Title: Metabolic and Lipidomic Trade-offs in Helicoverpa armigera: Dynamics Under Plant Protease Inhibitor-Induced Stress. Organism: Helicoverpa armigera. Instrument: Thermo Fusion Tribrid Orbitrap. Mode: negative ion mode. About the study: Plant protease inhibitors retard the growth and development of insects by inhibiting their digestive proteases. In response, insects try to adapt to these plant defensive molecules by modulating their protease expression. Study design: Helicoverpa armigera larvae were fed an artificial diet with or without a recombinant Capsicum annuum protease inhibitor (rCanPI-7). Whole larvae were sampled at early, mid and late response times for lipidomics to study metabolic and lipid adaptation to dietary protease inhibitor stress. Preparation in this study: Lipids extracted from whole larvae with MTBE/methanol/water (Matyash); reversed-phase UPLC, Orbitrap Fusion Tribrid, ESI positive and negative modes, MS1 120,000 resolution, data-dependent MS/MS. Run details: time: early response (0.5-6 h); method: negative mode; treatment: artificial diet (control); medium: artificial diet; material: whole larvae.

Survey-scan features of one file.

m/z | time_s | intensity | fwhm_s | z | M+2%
378.276 | 802 | 9.2e3 | 73 | - | -
849.670 | 804 | 6.1e4 | 18 | 1 | 19
310.931 | 804 | 1.5e4 | 90 | - | -
265.148 | 804 | 1.4e4 | 92 | - | -
496.949 | 804 | 8.7e3 | 37 | - | -
792.859 | 806 | 5.8e4 | 39 | - | -
842.627 | 806 | 3.3e4 | 57 | 1 | -
536.884 | 806 | 2.5e4 | 71 | - | -
657.888 | 806 | 2.1e4 | 60 | - | -
446.905 | 806 | 1.8e4 | 79 | - | -
514.893 | 806 | 1.5e4 | 77 | - | -
917.656 | 806 | 1.4e4 | 20 | 1 | -
1101.593 | 806 | 1.0e4 | 16 | - | -
1021.606 | 806 | 1.0e4 | 24 | - | -
669.567 | 806 | 9.9e3 | 11 | - | -
783.629 | 807 | 3.5e4 | 11 | 1 | -
782.688 | 807 | 2.7e4 | 11 | 1 | -
400.909 | 807 | 1.7e4 | 73 | - | -
852.815 | 807 | 1.1e4 | 32 | - | -
740.846 | 807 | 1.1e4 | 39 | - | -
362.166 | 807 | 9.2e3 | 78 | - | -
468.896 | 809 | 2.5e4 | 74 | - | -
378.918 | 809 | 1.8e4 | 77 | - | -
739.640 | 809 | 1.2e4 | 11 | - | -
810.638 | 809 | 1.0e4 | 21 | - | -
455.101 | 811 | 4.8e4 | 86 | - | -
819.659 | 811 | 4.7e4 | 17 | 1 | 16
682.635 | 811 | 3.2e4 | 12 | 1 | -
724.646 | 811 | 2.7e4 | 23 | 1 | -
491.359 | 811 | 1.8e4 | 99 | - | -
409.311 | 811 | 1.7e4 | 79 | - | -
405.203 | 811 | 1.6e4 | 37 | - | -
594.842 | 811 | 1.1e4 | 37 | - | -
779.598 | 811 | 9.3e3 | 10 | - | -
872.638 | 813 | 2.1e4 | 21 | 1 | -
236.105 | 813 | 2.0e4 | 121 | - | -
726.662 | 813 | 2.0e4 | 16 | 1 | -
752.677 | 813 | 1.5e4 | 12 | 1 | -
658.889 | 813 | 9.7e3 | 35 | - | -
650.868 | 813 | 8.6e3 | 30 | - | -
694.635 | 815 | 6.4e4 | 14 | 1 | -
756.672 | 815 | 3.3e4 | 14 | 1 | -
604.871 | 815 | 2.1e4 | 73 | - | -
523.089 | 815 | 2.0e4 | 81 | - | -
828.649 | 815 | 1.6e4 | 14 | - | -
746.643 | 815 | 1.2e4 | 12 | 1 | -
873.670 | 815 | 1.1e4 | 14 | - | -
523.509 | 816 | 3.6e4 | 12 | 1 | -
725.875 | 816 | 1.5e4 | 40 | 1 | -
785.645 | 816 | 1.3e4 | 10 | - | -
861.669 | 816 | 1.2e4 | 19 | - | -
714.843 | 818 | 7.2e4 | 54 | 1 | 34
860.846 | 818 | 3.7e4 | 37 | - | -
379.268 | 818 | 3.1e4 | 81 | - | -
527.871 | 818 | 1.5e4 | 66 | - | -
332.921 | 818 | 1.4e4 | 75 | - | -
840.789 | 818 | 1.4e4 | 28 | - | -
774.799 | 818 | 1.3e4 | 35 | - | -
986.793 | 818 | 1.3e4 | 35 | - | -
673.875 | 818 | 1.2e4 | 51 | - | -
908.776 | 818 | 1.0e4 | 30 | - | -
885.682 | 818 | 9.4e3 | 10 | 1 | -
782.831 | 819 | 5.8e4 | 35 | 1 | 33
580.865 | 819 | 5.1e4 | 68 | - | -
850.818 | 819 | 3.7e4 | 35 | 1 | -
704.814 | 819 | 3.1e4 | 35 | - | -
537.900 | 819 | 2.7e4 | 70 | - | -
772.802 | 819 | 2.6e4 | 32 | - | -
511.884 | 819 | 2.0e4 | 58 | - | -
928.834 | 819 | 2.0e4 | 37 | - | -
918.805 | 819 | 1.9e4 | 35 | - | -
672.859 | 819 | 1.6e4 | 58 | - | -
859.665 | 819 | 1.3e4 | 7 | - | -
590.901 | 819 | 1.2e4 | 40 | - | -
964.791 | 819 | 1.2e4 | 24 | - | -
628.795 | 819 | 1.2e4 | 30 | - | -
595.859 | 819 | 1.2e4 | 35 | - | -
626.798 | 819 | 1.1e4 | 35 | - | -
696.783 | 819 | 1.0e4 | 28 | - | -
842.786 | 819 | 1.0e4 | 28 | - | -
793.863 | 819 | 9.5e3 | 36 | - | -
663.846 | 819 | 8.5e3 | 32 | - | -
696.651 | 821 | 4.9e4 | 11 | 1 | -
899.646 | 821 | 4.5e4 | 18 | 1 | -
636.827 | 821 | 3.9e4 | 66 | - | -
341.109 | 821 | 3.8e4 | 120 | 1 | -
638.824 | 821 | 2.6e4 | 35 | - | -
1064.599 | 821 | 2.4e4 | 25 | 1 | -
967.633 | 821 | 2.1e4 | 16 | 1 | -
770.687 | 821 | 1.9e4 | 10 | 1 | -
605.887 | 821 | 1.9e4 | 66 | - | -
818.627 | 821 | 1.8e4 | 25 | 1 | -
582.880 | 821 | 1.3e4 | 60 | - | -
1035.620 | 821 | 1.3e4 | 17 | 1 | -
850.610 | 821 | 1.2e4 | 22 | - | -
996.821 | 821 | 1.2e4 | 33 | - | -
728.632 | 821 | 1.1e4 | 8 | - | -
1008.794 | 821 | 1.1e4 | 30 | - | -
662.830 | 821 | 1.1e4 | 39 | - | -
1103.608 | 821 | 9.3e3 | 19 | - | -
